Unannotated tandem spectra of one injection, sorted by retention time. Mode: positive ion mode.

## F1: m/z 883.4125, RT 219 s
mz,intensity
137.0625,8
179.0730,10
220.0528,7
250.1491,8
263.0708,11
291.0646,25
308.0596,8
315.1345,9
323.0904,100
324.0960,17
409.0595,8
422.1646,12
439.1378,6
439.1869,46
493.2005,6
494.1981,8
617.2035,7
617.2519,22
618.2526,31
633.4059,6
756.1540,7
883.4144,38

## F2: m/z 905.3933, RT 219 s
mz,intensity
176.0453,6
284.0227,7
287.1216,9
326.1111,6
349.1745,7
439.1711,7
525.1910,6
597.1633,9
611.2315,7
612.6212,6
622.0186,7
625.0778,10
630.9864,6
649.6497,6
720.6439,8
740.2828,6
765.0797,7
767.1324,7
767.3143,6
776.7552,6
808.6357,6
905.3867,100

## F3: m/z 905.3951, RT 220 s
mz,intensity
137.1288,6
147.0459,6
171.0331,9
175.1099,6
229.0044,6
324.3635,6
372.0653,6
498.0627,6
540.0029,7
548.2291,7
566.3132,6
597.2038,8
599.1505,6
612.1223,6
686.1714,6
728.0964,6
742.1940,7
786.9908,6
794.1753,6
886.8243,6
903.3737,8
905.3956,100

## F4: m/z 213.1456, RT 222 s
mz,intensity
84.9612,8
88.9544,9
109.0385,10
111.0808,8
123.0806,8
125.9895,12
139.0450,8
144.9961,6
165.0716,6
166.0125,11
171.9864,8
190.0101,7
197.9718,6
198.0181,10
205.1023,10
213.1454,100

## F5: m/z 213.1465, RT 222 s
mz,intensity
84.9583,8
85.0269,5
129.0469,12
131.9250,7
137.0939,10
140.1868,8
143.9991,6
149.9378,10
162.0075,22
175.1633,11
189.0125,10
211.1007,6
213.1463,100

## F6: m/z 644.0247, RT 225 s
mz,intensity
81.0348,73
136.0618,73
144.0759,73
171.1212,80
191.0517,66
195.1137,68
207.0527,76
263.0281,73
293.1721,85
309.8846,90
327.0152,100
327.1267,88
328.1623,83
403.2478,66
407.9310,68
412.2400,63
427.1935,73
468.3283,66
518.0267,78
525.8880,76
582.0071,66
629.7576,63

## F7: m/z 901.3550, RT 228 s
mz,intensity
177.0571,15
323.0863,10
325.1043,13
389.1382,9
405.0927,9
428.8303,10
439.2154,9
468.6726,11
511.6772,11
520.0675,11
522.0957,14
549.7344,10
585.2518,11
595.1441,12
631.9777,13
637.0341,12
639.9509,10
667.2384,10
747.0811,10
801.3598,10
899.3660,24
901.3626,100

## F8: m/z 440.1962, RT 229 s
mz,intensity
80.9471,8
81.0721,9
145.0269,29
148.0528,8
165.0675,9
177.0549,100
178.0565,14
248.1353,8
251.0838,10
256.0623,8
323.0500,8
323.0969,17
356.1051,9
364.2534,9
374.0705,10
379.0391,8
381.0492,8
410.1289,8
421.2694,14
423.3049,9
424.2390,8
438.2722,13

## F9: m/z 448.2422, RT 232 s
mz,intensity
106.0318,22
131.0868,21
146.0583,18
165.0911,21
174.0300,30
177.1173,20
198.1521,18
261.0734,19
271.1439,20
272.9227,18
276.1749,22
291.1948,100
293.2193,47
309.2047,44
310.2086,22
352.1261,18
427.8162,18
430.2265,45
432.2271,18
438.1407,22
445.1772,19
446.2827,22

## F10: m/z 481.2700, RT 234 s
mz,intensity
163.1330,8
164.0698,8
224.9327,7
231.0247,10
251.9973,8
263.1721,6
278.1102,6
281.8854,7
288.9073,8
321.1096,8
350.8530,8
359.2679,6
392.0079,8
420.2952,8
448.0100,7
448.5196,6
449.5067,7
456.2239,8
463.2603,7
464.2881,7
472.0936,9
481.2726,100

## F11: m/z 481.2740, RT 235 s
mz,intensity
105.0648,8
120.0821,7
156.9855,7
168.0777,10
186.9701,7
187.1105,8
212.9409,8
241.1127,9
243.9535,9
296.1355,7
303.0483,11
354.2611,7
355.1260,12
355.2304,7
358.1804,7
378.1640,11
380.2866,10
421.2947,9
430.1322,11
463.2719,9
467.9110,8
481.2705,100

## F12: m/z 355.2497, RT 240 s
mz,intensity
79.0533,68
81.0684,53
105.0653,84
113.0328,55
119.0873,97
136.0703,87
138.0600,55
147.0255,55
147.1067,63
159.0277,61
160.1185,87
161.1316,53
173.0027,53
199.1458,100
200.0935,55
258.1481,76
277.9424,61
289.9177,71
295.2367,100
297.0313,79
330.7147,63
335.0883,92

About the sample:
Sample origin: Homo sapiens
Instrument: impact
Sample: extract: ethanol-water (9:1); time: day 6; material: feces; method: C18 reverse phase, ESI positive, Maxis Impact HD; clinical group: healthy
Title: Malawi Legume Study
